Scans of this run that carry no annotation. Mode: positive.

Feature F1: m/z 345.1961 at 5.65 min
155.010:999 152.994:507 191.160:217 95.055:194 127.012:192 109.072:161 135.091:137 124.996:128 121.073:115 123.089:108 137.106:108 177.033:102 107.057:101 149.109:87 169.027:86 81.038:80 203.050:78 177.143:75 195.044:74 156.013:71 124.012:68 163.125:63

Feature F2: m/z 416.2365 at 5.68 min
224.037:999 178.028:619 225.040:116 179.033:89 196.040:75 357.195:69 150.030:66 222.057:30 180.042:26 358.201:24 81.038:21 226.047:20 95.055:19 151.014:19 123.018:19 135.091:17 153.019:15 109.071:14

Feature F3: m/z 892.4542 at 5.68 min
589.204:999 879.398:533 837.387:350 865.382:303 331.177:250 590.207:196 133.075:158 695.358:140 880.399:134 835.410:127 529.183:125 821.393:115 201.144:113 187.128:107 645.321:94 866.390:92 838.391:90 777.365:84 475.169:79 173.111:76 775.385:72 189.142:69

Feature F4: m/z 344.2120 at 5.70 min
152.010:999 124.013:404 155.010:138 81.038:102 154.026:97 109.072:92 191.159:77 152.996:75 153.012:59 107.056:56 95.055:46 126.028:44 124.998:35 125.016:34 137.110:34 127.011:34 135.090:31 177.033:25 133.075:22 175.055:22 203.052:22 194.060:21

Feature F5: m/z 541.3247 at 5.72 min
281.063:999 264.035:710 220.043:517 282.066:150 130.024:148 218.027:144 176.049:139 246.024:99 265.039:98 237.070:78 221.046:71 174.033:65 236.039:64 86.029:57 128.008:49 266.049:48 154.026:38 192.045:37 235.055:33 176.013:29 145.036:27 263.051:25

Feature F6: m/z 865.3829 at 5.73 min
865.383:999 443.272:335 455.199:230 805.360:122 649.335:114 433.158:109 331.176:93 444.273:92 456.202:72 557.176:63 589.312:59 395.174:57 385.190:56 806.362:52 650.339:42 475.169:42 434.161:40 491.166:30 341.124:27 558.181:23 501.184:21 529.288:21

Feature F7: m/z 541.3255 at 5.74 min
281.063:999 264.036:826 220.043:701 218.027:241 130.024:226 176.049:219 282.066:151 246.024:144 265.039:117 174.033:107 237.070:96 221.046:87 86.028:86 236.040:75 128.008:67 266.087:62 176.013:55 192.045:45 266.048:44 154.026:43 81.037:42 235.055:39

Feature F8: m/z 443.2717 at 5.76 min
443.271:999 210.021:192 164.010:118 191.158:112 254.051:107 95.055:91 107.058:90 109.073:59 250.094:59 123.088:55 441.245:52 319.184:51 202.027:48 225.077:47 149.107:45 203.161:42 177.141:40 169.028:39 174.117:38 235.044:38 335.175:37 131.035:35

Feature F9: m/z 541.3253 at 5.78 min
281.063:999 264.036:837 266.088:693 220.043:639 176.049:229 130.024:217 218.027:216 282.066:201 220.079:167 265.039:117 221.046:114 246.024:112 174.033:106 236.039:88 86.028:84 267.090:84 237.069:76 280.032:73 176.014:68 154.025:58 192.045:54 121.074:51

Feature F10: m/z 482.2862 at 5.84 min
224.038:999 178.029:338 225.041:130 331.176:63 180.043:57 147.091:30 179.030:30 150.030:30 409.249:29 121.074:28 109.073:27 196.038:26 149.108:24 222.061:23 105.042:23 153.019:20 189.142:20 203.160:19 257.211:19 151.014:18 201.145:18 194.061:18

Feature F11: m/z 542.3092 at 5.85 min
282.047:999 224.038:762 220.042:359 178.028:337 264.035:327 218.026:227 283.051:152 236.039:95 225.041:95 174.033:89 281.062:70 176.013:63 222.023:57 265.040:48 179.032:40 221.045:39 196.040:36 135.091:36 95.055:35 81.037:35 180.045:33 153.018:30

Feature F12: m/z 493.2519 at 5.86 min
174.979:999 341.235:889 342.238:260 493.251:150 175.982:58 343.242:39 192.990:30 434.233:22 433.229:21 355.182:15 281.211:14 135.092:14 176.984:13

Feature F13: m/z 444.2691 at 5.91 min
252.071:999 206.062:547 232.043:147 253.075:132 207.066:88 178.065:74 164.012:62 224.073:41 81.037:27 208.077:23 234.058:23 254.077:22 152.011:20 95.056:15 179.067:13 225.078:13 233.044:13 188.051:11 165.032:11

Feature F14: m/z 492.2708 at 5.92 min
300.074:999 301.078:190 91.024:135 254.066:94 173.994:87 152.010:58 272.078:44 131.024:37 341.233:36 226.069:35 174.978:35 255.071:22 103.024:21 302.081:20 256.081:18 81.037:15 107.020:13 236.055:13 95.054:12 92.027:11 164.048:10

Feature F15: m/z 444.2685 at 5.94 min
252.071:999 206.062:546 253.074:190 232.043:117 207.066:98 178.066:94 164.010:70 224.073:64 210.021:55 208.076:43 254.075:41 152.009:30 234.065:26 81.038:23 105.043:16 95.055:16 188.048:16 183.008:16 178.036:16 223.042:15 203.013:15 109.072:14

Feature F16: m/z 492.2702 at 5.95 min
300.074:999 301.078:197 174.978:180 341.235:164 173.994:129 91.023:102 254.064:87 152.010:68 431.215:68 109.074:56 321.167:55 302.079:49 259.055:44 340.186:44 95.056:43 489.293:42 339.183:38 355.183:36 256.083:35 226.068:35 107.058:32 207.008:32

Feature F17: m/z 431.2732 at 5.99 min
171.007:999 143.009:758 109.073:730 120.054:721 149.109:675 121.074:627 110.980:585 95.055:583 123.089:549 107.056:534 213.057:518 137.106:440 135.091:438 81.039:425 431.269:362 163.124:349 185.024:327 227.073:318 153.031:316 251.076:258 93.040:249 265.096:236

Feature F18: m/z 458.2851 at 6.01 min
266.088:999 220.079:447 267.091:165 164.012:85 221.083:62 238.091:53 192.082:42 152.011:37 268.094:20 222.093:18 178.029:17 81.038:13 153.018:11

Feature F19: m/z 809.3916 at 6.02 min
809.391:999 559.193:345 749.370:256 750.372:126 560.195:126 531.197:87 499.169:86 477.183:62 807.377:46 689.344:45 751.374:30 500.173:29 475.204:28 475.172:28 532.201:28 327.183:24 273.169:24 561.198:24 503.200:22 471.174:22 690.349:20 184.052:19

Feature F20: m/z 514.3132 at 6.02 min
210.021:999 254.051:933 164.011:452 255.054:129 211.024:89 182.024:53 165.016:53 192.009:42 102.026:39 192.046:37 256.060:33 266.086:29 136.014:27 190.028:25 210.058:25 220.041:24 95.058:24 81.036:23 149.108:22 153.018:20 264.084:19 283.251:19

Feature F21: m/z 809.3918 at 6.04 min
809.392:999 559.193:487 749.371:271 560.195:150 750.373:133 499.170:127 531.197:105 477.185:87 359.138:78 247.078:68 807.364:63 471.191:49 500.174:49 689.348:49 475.201:41 751.380:37 327.182:36 475.171:36 273.169:35 532.200:35 561.195:32 135.016:29

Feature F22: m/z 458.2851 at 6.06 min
266.088:999 220.079:427 267.089:158 164.011:88 221.082:64 238.091:57 152.009:53 266.052:52 220.043:41 192.082:35 199.004:34 81.037:24 268.095:22 166.974:18 153.018:17 124.012:15 178.029:13 98.977:12 222.091:12 184.987:11 165.016:11 264.083:10

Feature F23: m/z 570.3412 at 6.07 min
252.071:999 206.063:239 253.074:143 207.066:40 208.077:35 164.011:27 107.056:24 135.091:23 152.010:21 224.075:19 254.079:18 379.179:17 178.064:17 147.092:16 153.018:14 220.077:13 528.281:12 93.039:12 133.075:10

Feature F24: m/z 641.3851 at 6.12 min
451.204:999 641.383:964 393.159:839 135.091:812 489.224:714 174.979:643 435.174:599 623.378:583 203.160:539 123.091:536 433.195:497 109.074:478 121.074:425 177.143:413 273.171:408 147.093:379 93.040:345 491.235:337 261.023:332 473.227:318 437.190:301 541.292:282

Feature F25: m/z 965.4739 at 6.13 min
965.473:999 907.464:165 905.451:140 933.457:126 908.472:115 133.075:100 934.460:99 147.094:84 906.455:80 509.208:76 135.091:74 847.444:74 963.452:71 203.160:71 657.268:67 909.480:59 191.158:59 149.109:53 187.127:51 845.429:50 331.171:46 163.125:44

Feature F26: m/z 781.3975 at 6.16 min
184.052:999 781.396:837 531.197:407 763.387:130 532.199:116 533.210:116 599.500:98 721.374:93 764.391:66 589.207:60 765.401:51 722.381:48 273.169:45 703.360:42 719.394:39 185.055:36 723.388:32 705.377:32 600.505:32 591.215:30 659.372:27 529.183:26

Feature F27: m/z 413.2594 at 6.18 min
413.258:999 224.038:460 353.234:379 220.079:371 178.029:344 354.237:133 369.267:110 222.058:109 221.083:64 121.074:64 107.059:61 95.054:55 370.278:52 150.033:51 355.240:49 258.136:42 147.095:40 285.168:39 131.057:39 234.098:38 411.244:37 232.078:36

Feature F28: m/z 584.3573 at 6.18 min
266.088:999 220.079:224 267.091:141 164.011:32 238.090:29 222.095:29 221.082:26 135.091:25 268.093:19 147.092:17 152.012:17 107.057:16 105.041:16 119.058:11 122.070:11

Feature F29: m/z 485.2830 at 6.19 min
485.283:999 425.260:725 426.263:224 224.037:38 427.267:35 154.000:27 357.193:23 178.027:11 417.215:8 135.091:8

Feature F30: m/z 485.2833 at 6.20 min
485.283:999 425.260:818 426.263:254 224.037:163 178.028:60 427.266:38 154.001:26 357.194:26 225.040:20 135.091:9 417.220:8

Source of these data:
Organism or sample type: Chroogomphus ochraceus
MS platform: impact HD
Material: mushroom fruiting body tissue
Extract: methanol
Setting: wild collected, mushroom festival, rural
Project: Mount Pisgah Mushrooms 2019 Samples
